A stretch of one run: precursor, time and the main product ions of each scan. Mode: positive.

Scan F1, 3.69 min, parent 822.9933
strong (>30%): 213.1062
medium (5-30%): 214.1091 308.1870 325.1762 396.2534 411.2162 424.2493 425.2501 504.3123 718.4177

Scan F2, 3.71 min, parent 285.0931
strong (>30%): 285.0928
medium (5-30%): 183.0366 184.0558 202.0507 225.0859 230.0477
weak (<5%): 182.0772 187.9969 210.0741 257.0611

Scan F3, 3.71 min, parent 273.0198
strong (>30%): 144.0212
medium (5-30%): 111.9584 116.0236 129.9721 145.0244 198.0733
weak (<5%): 170.0761 172.0899 184.0963 199.0775

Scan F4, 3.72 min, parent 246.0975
strong (>30%): 130.0407 158.0386 186.0722 200.0892
medium (5-30%): 143.0496 156.0592 158.0741 171.0843 172.0910 187.0750

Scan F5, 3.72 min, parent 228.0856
strong (>30%): 130.0408 143.0500 186.0723
medium (5-30%): 156.0588 158.0394 158.0756 171.0489 184.0563 200.0878 228.0860

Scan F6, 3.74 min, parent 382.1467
strong (>30%): 182.0300 250.0973
medium (5-30%): 84.0508 126.0669 183.0344 185.0509 194.0314 251.1000 382.1461
weak (<5%): 213.0490

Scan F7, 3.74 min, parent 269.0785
strong (>30%): 185.0518 223.0703
medium (5-30%): 167.0393 224.0732 251.0667
weak (<5%): 168.0433 186.0553 206.0670 213.0488 269.0789

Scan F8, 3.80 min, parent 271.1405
strong (>30%): 137.0361 157.0755
medium (5-30%): 101.0066 109.0382 138.0394 141.0791 175.0903 225.1431 243.0983 258.1225

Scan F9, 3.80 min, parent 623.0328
strong (>30%): 540.0037 623.0320
medium (5-30%): 393.9639 413.9705 415.9651 455.9810 475.9890 477.9850 541.0042 558.0156

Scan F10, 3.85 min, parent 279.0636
strong (>30%): 205.0585 233.0556
medium (5-30%): 206.0622 234.0581 251.0670
weak (<5%): 178.0444 219.1685 252.0692 261.0512 279.0623

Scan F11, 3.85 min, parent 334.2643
strong (>30%): 91.0251 242.1964 334.2637
medium (5-30%): 157.0741 171.0796 172.0886 198.0737 230.1056 243.2002 272.1216

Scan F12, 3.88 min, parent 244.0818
strong (>30%): 198.0730
medium (5-30%): 143.0629 154.0439 155.0509 170.0758 199.0771
weak (<5%): 128.0385 153.0453 156.0217 168.0609

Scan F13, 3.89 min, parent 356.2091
strong (>30%): 143.0583 211.1271
medium (5-30%): 86.0676 127.0615 144.0605 155.0599 183.1295 197.1105 212.1300
weak (<5%): 157.0739

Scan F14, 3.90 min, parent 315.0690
strong (>30%): 228.0858
medium (5-30%): 185.0641 228.0501 229.0892
weak (<5%): 87.9928 154.0434 170.0389 229.0529 230.0923 313.0604

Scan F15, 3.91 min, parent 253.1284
strong (>30%): 187.0023 219.0308 221.0101
medium (5-30%): 135.0562 173.0393 174.0470 175.0545 220.0334 222.0137 234.0551

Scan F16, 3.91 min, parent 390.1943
strong (>30%): 197.1101
medium (5-30%): 72.0487 120.0551 143.0582 169.1132 198.1119
weak (<5%): 98.0330 127.0237 166.0651 195.0941

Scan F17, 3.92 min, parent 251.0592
strong (>30%): 174.0474 187.0023 219.0306 221.0104
medium (5-30%): 135.0567 159.0053 173.0387 175.0547 220.0339 234.0533

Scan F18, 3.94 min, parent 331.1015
strong (>30%): 156.0226 244.0813
medium (5-30%): 242.0657 245.0856 293.0624
weak (<5%): 156.0575 157.0264 171.0869 198.0744 226.0710

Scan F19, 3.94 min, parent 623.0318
strong (>30%): 477.9866 540.0032 623.0314
medium (5-30%): 331.9449 393.9634 413.9694 455.9818 475.9896 541.0068 558.0154

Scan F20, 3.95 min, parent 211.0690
strong (>30%): 169.0553 193.0573 211.0689
medium (5-30%): 167.0394 168.0463 170.0582 185.0511 192.0488 194.0599
weak (<5%): 140.0258

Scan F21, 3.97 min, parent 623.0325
strong (>30%): 540.0023 623.0315
medium (5-30%): 393.9630 413.9689 415.9661 455.9800 475.9897 477.9852 541.0043 558.0143

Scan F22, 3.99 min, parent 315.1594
strong (>30%): 143.0498 156.0589 200.0525 259.0935
medium (5-30%): 159.0700 171.0717 182.0409 198.1098 228.0489 256.1190

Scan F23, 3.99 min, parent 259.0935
strong (>30%): 143.0500
medium (5-30%): 142.0418 144.0551 154.0435 156.0586 200.0521
weak (<5%): 130.0410 171.0699 217.0800 259.0947

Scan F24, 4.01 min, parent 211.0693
strong (>30%): 169.0556 193.0573 211.0692
medium (5-30%): 140.0275 167.0395 168.0480 170.0593 185.0522 192.0500 194.0606

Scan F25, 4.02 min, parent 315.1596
strong (>30%): 146.0379 159.0701 188.0512 198.1089 227.1367 256.1185
medium (5-30%): 170.0382 201.0847 214.1051 238.1085

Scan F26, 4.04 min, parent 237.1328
strong (>30%): 135.0562
medium (5-30%): 95.0562 119.0604 136.0605 178.1030 181.0663 195.1201 235.0706
weak (<5%): 121.0411 136.0885

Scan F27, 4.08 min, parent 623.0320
strong (>30%): 540.0015 623.0317
medium (5-30%): 331.9436 393.9642 413.9722 415.9659 455.9837 475.9906 477.9861 558.0153

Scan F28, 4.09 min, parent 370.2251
strong (>30%): 143.0582 157.0751 211.1268 225.1423
medium (5-30%): 86.0674 141.0780 169.0776 183.1276 209.1108 212.1295

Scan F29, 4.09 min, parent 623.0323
strong (>30%): 477.9839 540.0028 623.0318
medium (5-30%): 393.9620 413.9704 415.9662 455.9826 475.9906 541.0084 558.0154

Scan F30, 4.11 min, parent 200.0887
strong (>30%): 117.0314 130.0409
medium (5-30%): 118.0384 129.0452 131.0451 144.0575 156.0585 157.0662 158.0388 170.0759

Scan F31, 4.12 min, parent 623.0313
strong (>30%): 477.9854 540.0026 623.0318
medium (5-30%): 331.9434 393.9634 413.9693 415.9670 455.9827 475.9901 558.0144

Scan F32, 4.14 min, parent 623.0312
strong (>30%): 477.9862 540.0038 623.0322
medium (5-30%): 351.9520 393.9631 413.9703 415.9673 455.9827 475.9910 558.0154

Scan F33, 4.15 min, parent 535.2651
strong (>30%): 193.1400 261.2086 289.2036 290.2084 363.2467
medium (5-30%): 98.9560 133.0740 161.1084 172.9999 245.1736

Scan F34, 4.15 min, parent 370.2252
strong (>30%): 155.0594 157.0756 167.0396 185.0517 209.1107 213.0481 278.1168 306.1122 324.1239 352.1215

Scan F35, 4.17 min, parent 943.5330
strong (>30%): 423.3564 424.3589 441.3677
medium (5-30%): 140.9946 147.0427 159.0078 203.1617 217.1788 442.3708 599.3931

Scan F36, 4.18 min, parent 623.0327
strong (>30%): 540.0038 623.0309
medium (5-30%): 393.9620 413.9673 415.9669 455.9817 475.9896 477.9855 541.0091 558.0136

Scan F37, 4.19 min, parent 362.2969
strong (>30%): 91.0251 270.2298 362.2957
medium (5-30%): 271.2333
weak (<5%): 84.9991 92.0280 95.0569 127.0128 272.2364 301.0916

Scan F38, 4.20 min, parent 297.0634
strong (>30%): 282.0392
medium (5-30%): 214.0681 224.0312 253.0346 283.0420 297.0646
weak (<5%): 105.0439 170.0019 196.0322 254.0394

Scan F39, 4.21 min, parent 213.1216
strong (>30%): 122.0585
medium (5-30%): 121.0507 123.0611 169.0558 193.0572 211.0681 213.1222
weak (<5%): 135.0660 170.0571 197.0907

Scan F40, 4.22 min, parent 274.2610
strong (>30%): 274.2606
medium (5-30%): 88.0464 106.0601 256.2495
weak (<5%): 70.0333 102.0634 107.0613 155.0476 230.2323 257.2555

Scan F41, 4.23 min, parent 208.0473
strong (>30%): 130.0407 144.0578 145.0665 188.0874
medium (5-30%): 128.0376 131.0459 163.9937 173.0637 179.0186 189.0915

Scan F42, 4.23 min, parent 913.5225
strong (>30%): 423.3560 424.3571 441.3668 442.3707
medium (5-30%): 140.9946 147.0424 203.1615 217.1792 405.3464 599.3964

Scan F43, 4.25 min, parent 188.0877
strong (>30%): 130.0409 144.0575
medium (5-30%): 104.0228 117.0332 118.0369 128.0372 131.0449 145.0640 188.0872
weak (<5%): 173.0615

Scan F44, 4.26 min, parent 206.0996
strong (>30%): 130.0408 144.0570 145.0651 188.0880
medium (5-30%): 104.0212 118.0406 128.0378 131.0446 173.0636 189.0912

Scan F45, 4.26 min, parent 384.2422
strong (>30%): 157.0755 225.1430
medium (5-30%): 86.0674 129.0791 141.0791 158.0780 226.1460 228.1821 272.1696
weak (<5%): 183.0909

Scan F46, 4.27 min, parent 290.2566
strong (>30%): 242.2327 290.2563
medium (5-30%): 88.0460 118.0607 202.0158 212.0533 230.0108 243.2372 244.0277 245.0354

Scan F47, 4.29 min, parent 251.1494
strong (>30%): 135.0563
medium (5-30%): 133.0401 133.0776 136.0595 179.0506 181.0660
weak (<5%): 105.0426 151.0533 161.0752 191.1266

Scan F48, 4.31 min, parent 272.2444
strong (>30%): 136.0601 254.2332
medium (5-30%): 100.0472 135.0576 182.0708 184.0927 210.1404 252.1521 255.2344 272.2455

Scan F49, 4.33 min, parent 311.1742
strong (>30%): 209.0996
medium (5-30%): 111.0168 153.0322 181.1025 191.0876 210.1040 237.0963
weak (<5%): 125.0352 163.0889 181.0285

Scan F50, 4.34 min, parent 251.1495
strong (>30%): 135.0562
medium (5-30%): 136.0616 149.0732 181.0659 209.1353
weak (<5%): 81.0411 137.0377 139.0508 223.1521 251.1480

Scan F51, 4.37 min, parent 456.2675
strong (>30%): 284.2459
medium (5-30%): 110.0452 129.0764 266.2362 267.2376 285.2489
weak (<5%): 86.0664 117.0269 154.9857 232.1091

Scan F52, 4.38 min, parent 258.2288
strong (>30%): 212.2201
medium (5-30%): 155.0482 157.0543 181.1033 211.0694 213.2240
weak (<5%): 69.0376 83.0554 87.0517 97.0735

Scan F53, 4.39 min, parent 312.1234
strong (>30%): 167.0395 185.0518 213.0481 266.1146
medium (5-30%): 168.0442 186.0571 195.0376 248.1042 267.1179
weak (<5%): 181.0564

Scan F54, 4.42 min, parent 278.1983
strong (>30%): 107.0221 166.0644
medium (5-30%): 108.0261 121.0387 149.0376 163.0913 167.0383 185.0518 196.0464 219.1582

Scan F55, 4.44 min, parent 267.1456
strong (>30%): 135.0565 147.0569 161.0742 193.0671 249.1331
medium (5-30%): 119.0600 133.0768 181.0651 189.1090 203.1251

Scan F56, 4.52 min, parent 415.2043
strong (>30%): 119.0598
medium (5-30%): 107.0586 120.0629 135.0563
weak (<5%): 91.0253 104.0346 117.0432 133.0413 136.0594 189.0473

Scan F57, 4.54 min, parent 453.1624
strong (>30%): 453.1634
medium (5-30%): 107.0575 119.0578 225.0048 451.3029
weak (<5%): 84.0521 116.0449 129.0742 152.0067 187.0558

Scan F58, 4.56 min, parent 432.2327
strong (>30%): 119.0598 135.0565
medium (5-30%): 107.0585 111.0171 120.0633 129.0300 136.0600
weak (<5%): 69.0020 91.0251 147.0424

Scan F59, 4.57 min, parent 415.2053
strong (>30%): 119.0598
medium (5-30%): 107.0588 120.0627 135.0562
weak (<5%): 84.9982 91.0251 104.0357 117.0439 133.0397 136.0589

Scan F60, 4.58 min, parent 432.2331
strong (>30%): 119.0601 135.0561
medium (5-30%): 107.0588 120.0640 130.0260 136.0606 137.9982 162.0002
weak (<5%): 91.0249 129.0308

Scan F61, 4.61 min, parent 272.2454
strong (>30%): 226.2375
medium (5-30%): 110.0461 149.0697 154.9875 192.0480 198.0806 212.0914 270.1021

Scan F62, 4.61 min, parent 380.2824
strong (>30%): 110.0441 156.0538
medium (5-30%): 84.0515 111.0477 135.0572 157.0571 171.0432 233.1377 252.1525 289.2041

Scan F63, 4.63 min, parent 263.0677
strong (>30%): 167.0395 185.0514
medium (5-30%): 140.0260 168.0425 186.0547
weak (<5%): 141.0293 195.0360 213.0481 263.0677

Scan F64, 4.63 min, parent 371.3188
strong (>30%): 84.0509 129.0779 130.0617 147.0902 371.3178
medium (5-30%): 95.0570 109.0738 131.0656 228.2164
weak (<5%): 81.0413

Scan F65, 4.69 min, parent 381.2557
strong (>30%): 123.0547 191.1230 193.1397 219.1205 289.2040 381.2552
medium (5-30%): 109.0378 135.0567 261.2067 290.2077

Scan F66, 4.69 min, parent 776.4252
strong (>30%): 190.0643 286.1022 361.1385 416.2752
medium (5-30%): 133.0368 172.0500 229.0761 241.0771 343.1297 365.2763

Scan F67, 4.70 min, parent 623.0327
strong (>30%): 337.0949 540.0048 623.0324
medium (5-30%): 338.0977 393.9646 413.9714 455.9832 475.9908 477.9870 558.0139

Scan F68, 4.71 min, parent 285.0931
strong (>30%): 198.0731
medium (5-30%): 170.0760 199.0764
weak (<5%): 87.9921 128.0369 143.0624 154.0431 155.0505 156.0218 171.0794

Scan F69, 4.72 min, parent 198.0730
strong (>30%): 128.0378 143.0616 154.0427 155.0489 170.0764 198.0724
medium (5-30%): 115.0276 129.0428 130.0395 169.0692

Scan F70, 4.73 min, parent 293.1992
strong (>30%): 179.1231
medium (5-30%): 109.0380 123.0552 135.0567 180.1263 293.1983
weak (<5%): 81.0396 95.0569 237.1321 275.1885

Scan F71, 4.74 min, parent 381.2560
strong (>30%): 193.1397 289.2027
medium (5-30%): 109.0379 123.0560 191.1247 194.1418 219.1587 245.1742 261.2069 381.2542

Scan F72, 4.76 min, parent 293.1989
strong (>30%): 179.1228
medium (5-30%): 109.0375 123.0551 135.0576 180.1263 197.0538 293.1975
weak (<5%): 93.0405 95.0573 124.0575

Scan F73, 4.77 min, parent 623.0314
strong (>30%): 477.9844 540.0032 623.0316
medium (5-30%): 393.9638 413.9689 415.9671 455.9823 475.9903 541.0028 558.0154

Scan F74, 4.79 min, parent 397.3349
strong (>30%): 84.0504 110.0445 129.0773 130.0612 147.0904 156.0550
medium (5-30%): 111.0460 157.0563 357.1413 397.3333

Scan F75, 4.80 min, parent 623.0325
strong (>30%): 477.9855 540.0046 623.0311
medium (5-30%): 331.9449 393.9618 413.9696 415.9658 455.9816 475.9895 558.0154

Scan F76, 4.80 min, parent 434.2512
strong (>30%): 88.0095 130.0247 162.0014
medium (5-30%): 84.0154 112.0123 119.0608 119.9839 120.9671 137.9988 405.1577

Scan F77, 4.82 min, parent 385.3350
strong (>30%): 84.0512 129.0775 130.0618 147.0900 385.3351
medium (5-30%): 95.0567 131.0659 144.0416
weak (<5%): 109.0747 242.2317

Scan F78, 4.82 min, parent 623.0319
strong (>30%): 477.9842 540.0029 623.0311
medium (5-30%): 393.9632 413.9702 415.9638 455.9832 475.9904 541.0092 558.0126

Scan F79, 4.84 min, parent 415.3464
strong (>30%): 115.0603 116.0444
medium (5-30%): 70.0333 158.0597 361.3116 379.3240 380.3088 397.3360 398.3219 415.3459

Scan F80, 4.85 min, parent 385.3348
strong (>30%): 84.0509 129.0780 130.0618 147.0897 385.3347
medium (5-30%): 96.9994 126.0288 131.0648 144.0419 242.2341

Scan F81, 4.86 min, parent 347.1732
strong (>30%): 347.1738
medium (5-30%): 291.1091
weak (<5%): 76.9748 152.0244 155.0658 223.0585 233.0640 248.0861 253.1826 290.1035

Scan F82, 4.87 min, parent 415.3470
strong (>30%): 115.0604 116.0446 158.0703 175.0985 413.3419
medium (5-30%): 70.0332 112.0604 354.2911 396.3153 415.3471

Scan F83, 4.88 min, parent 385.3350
strong (>30%): 84.0505 129.0772 130.0612 147.0907
medium (5-30%): 85.0545 131.0655 144.0427 242.2332 322.3029 385.3322

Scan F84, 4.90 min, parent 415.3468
strong (>30%): 115.0607 116.0446 133.0406 413.3413
medium (5-30%): 70.0334 158.0693 175.0990 354.2913 379.3244 396.3148

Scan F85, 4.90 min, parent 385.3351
strong (>30%): 84.0511 130.0612
medium (5-30%): 85.0536 129.0775 131.0655 147.0893 322.3015 385.3340
weak (<5%): 144.0437 242.2310

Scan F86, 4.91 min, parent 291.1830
strong (>30%): 249.1705
medium (5-30%): 159.0578 161.0737 233.1360 250.1727
weak (<5%): 105.0436 111.0483 123.0560 173.0824 234.1400

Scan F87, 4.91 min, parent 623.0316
strong (>30%): 477.9856 540.0034 623.0315
medium (5-30%): 331.9466 393.9624 413.9691 415.9670 455.9817 475.9901 558.0153

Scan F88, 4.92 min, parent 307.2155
strong (>30%): 123.0550 237.1328
medium (5-30%): 109.0377 124.0591 135.0568 159.0954 177.1071 193.1408 238.1358 307.2153

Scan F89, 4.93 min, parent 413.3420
strong (>30%): 115.0607 116.0444 158.0703 175.0983 413.3420
medium (5-30%): 70.0334 112.0599 133.0401 354.2918 396.3169

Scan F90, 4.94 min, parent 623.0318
strong (>30%): 477.9846 540.0035 623.0298
medium (5-30%): 331.9436 393.9648 413.9700 415.9642 455.9846 475.9905 558.0140

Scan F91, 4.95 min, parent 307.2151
strong (>30%): 193.1398
medium (5-30%): 109.0380 123.0552 135.0563 194.1436 307.2148
weak (<5%): 145.0784 207.1556 237.1332 289.2041

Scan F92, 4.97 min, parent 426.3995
strong (>30%): 100.0477 310.3002 426.3992
medium (5-30%): 72.0486 140.0444 171.1283 311.3011 409.3779
weak (<5%): 130.0622 188.1562

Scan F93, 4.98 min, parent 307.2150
strong (>30%): 193.1401
medium (5-30%): 109.0376 123.0554 135.0570 143.0624 157.0796 194.1433 307.2153
weak (<5%): 91.0251 185.1125

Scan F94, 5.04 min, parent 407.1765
strong (>30%): 407.1755
medium (5-30%): 110.0450 156.0540
weak (<5%): 97.0717 120.0538 130.0253 133.0388 135.0480 405.2563 405.2952

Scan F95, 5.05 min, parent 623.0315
strong (>30%): 324.2414 540.0040 623.0316
medium (5-30%): 325.2448 393.9628 415.9684 455.9835 475.9893 477.9851 558.0146

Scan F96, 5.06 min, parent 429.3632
strong (>30%): 115.0605 116.0447 158.0702 427.3588
medium (5-30%): 70.0328 112.0603 175.0991 368.3086 411.3468 429.3633

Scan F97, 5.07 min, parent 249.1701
strong (>30%): 137.0358 193.1034 249.1709
medium (5-30%): 175.0948 194.1071
weak (<5%): 107.0609 124.0582 129.0471 145.0782 159.0590

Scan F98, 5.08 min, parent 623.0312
strong (>30%): 477.9854 540.0031 623.0310
medium (5-30%): 331.9435 393.9624 413.9710 415.9663 455.9844 475.9901 558.0143

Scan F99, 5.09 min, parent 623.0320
strong (>30%): 477.9865 540.0037 558.0136 623.0319
medium (5-30%): 393.9633 413.9752 415.9652 455.9843 475.9901 541.0069

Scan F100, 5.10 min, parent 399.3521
strong (>30%): 84.0511 130.0612 144.0426 256.2494
medium (5-30%): 97.0007 119.0598 126.0305 147.0892 162.0536 399.3515

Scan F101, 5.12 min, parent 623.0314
strong (>30%): 477.9862 540.0051 623.0318
medium (5-30%): 331.9443 351.9499 393.9659 413.9706 455.9856 475.9890 558.0159

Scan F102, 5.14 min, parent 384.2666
strong (>30%): 84.0143 102.0268 130.0252 148.0366
medium (5-30%): 83.0571 93.0397 95.0582 107.0605 135.0928 149.1123

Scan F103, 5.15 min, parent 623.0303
strong (>30%): 540.0032 623.0305
medium (5-30%): 331.9433 393.9627 413.9664 415.9681 455.9817 475.9892 477.9866 558.0161

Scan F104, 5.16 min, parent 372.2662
strong (>30%): 84.0147 130.0253 148.0375
medium (5-30%): 95.0569 102.0274 149.0411
weak (<5%): 84.9988 109.0737 123.0956 131.0287

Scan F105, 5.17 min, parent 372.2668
strong (>30%): 84.0141 102.0272 130.0251 148.0375
medium (5-30%): 95.0572
weak (<5%): 85.0160 85.0709 109.0744 131.0292 149.0412

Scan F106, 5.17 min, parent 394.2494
strong (>30%): 394.2484
medium (5-30%): 152.0089 170.0210
weak (<5%): 91.0271 109.0721 114.0649 119.0586 130.0495 171.0223 183.0946

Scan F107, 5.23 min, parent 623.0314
strong (>30%): 540.0034 623.0322
medium (5-30%): 331.9451 393.9648 413.9685 415.9664 455.9828 475.9901 477.9854 558.0147

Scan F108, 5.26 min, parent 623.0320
strong (>30%): 477.9857 540.0048 623.0323
medium (5-30%): 331.9435 393.9651 413.9707 415.9662 455.9826 475.9890 558.0163

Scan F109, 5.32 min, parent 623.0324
strong (>30%): 477.9855 540.0047 623.0312
medium (5-30%): 347.2103 393.9641 413.9695 455.9816 475.9884 541.0048 558.0142

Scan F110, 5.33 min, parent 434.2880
strong (>30%): 179.0174
medium (5-30%): 88.9758 106.9893 119.9864 180.0214 196.0455 280.2538 313.2625 326.2588 358.2332

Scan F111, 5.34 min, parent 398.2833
strong (>30%): 84.0149 130.0253 148.0379
medium (5-30%): 93.0415 95.0567 102.0276 107.0580 131.0282 135.0937 149.0406

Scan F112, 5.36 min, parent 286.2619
strong (>30%): 95.0568 268.2496 269.2352
medium (5-30%): 62.0286 71.0529 81.0392 85.0722 109.0739 270.2408 286.2637

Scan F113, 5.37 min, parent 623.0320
strong (>30%): 540.0035 558.0158 623.0311
medium (5-30%): 393.9636 413.9715 415.9669 455.9829 475.9903 477.9839 541.0091

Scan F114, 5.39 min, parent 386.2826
strong (>30%): 84.0145 102.0274 130.0254 148.0375
medium (5-30%): 95.0573 131.0285 149.0416
weak (<5%): 81.0398 109.0742 123.0925

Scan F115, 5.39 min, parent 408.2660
strong (>30%): 408.2665
medium (5-30%): 133.0403 136.0504 152.0089 152.0456 165.0353 170.0222 182.0596 287.1798 315.1753

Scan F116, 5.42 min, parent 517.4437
strong (>30%): 83.0556 97.0728 111.0905 213.2042
medium (5-30%): 69.0375 98.0769 112.0936 125.1073 139.1248 214.2079

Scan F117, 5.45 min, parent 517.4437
strong (>30%): 83.0553 97.0732 111.0901 125.1074 213.2040
medium (5-30%): 69.0372 85.0713 139.1239 149.1103 214.2085

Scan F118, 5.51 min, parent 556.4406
strong (>30%): 509.2744
medium (5-30%): 89.0306 133.0617 177.0918 317.1953 343.2115 510.2797 511.2845
weak (<5%): 371.2208 453.2076

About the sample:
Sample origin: Amycolatopsis sp. AA4
Mass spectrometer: impact HD
This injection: strain: AA4; medium: ISP2 agar; genome: CP024894; time: 4 days; extract: 50% methanol in water; method: C18 reversed phase, positive ESI, Q-TOF (impact HD)
Title: Amycolatopsis sp AA4 - small dataset
Repository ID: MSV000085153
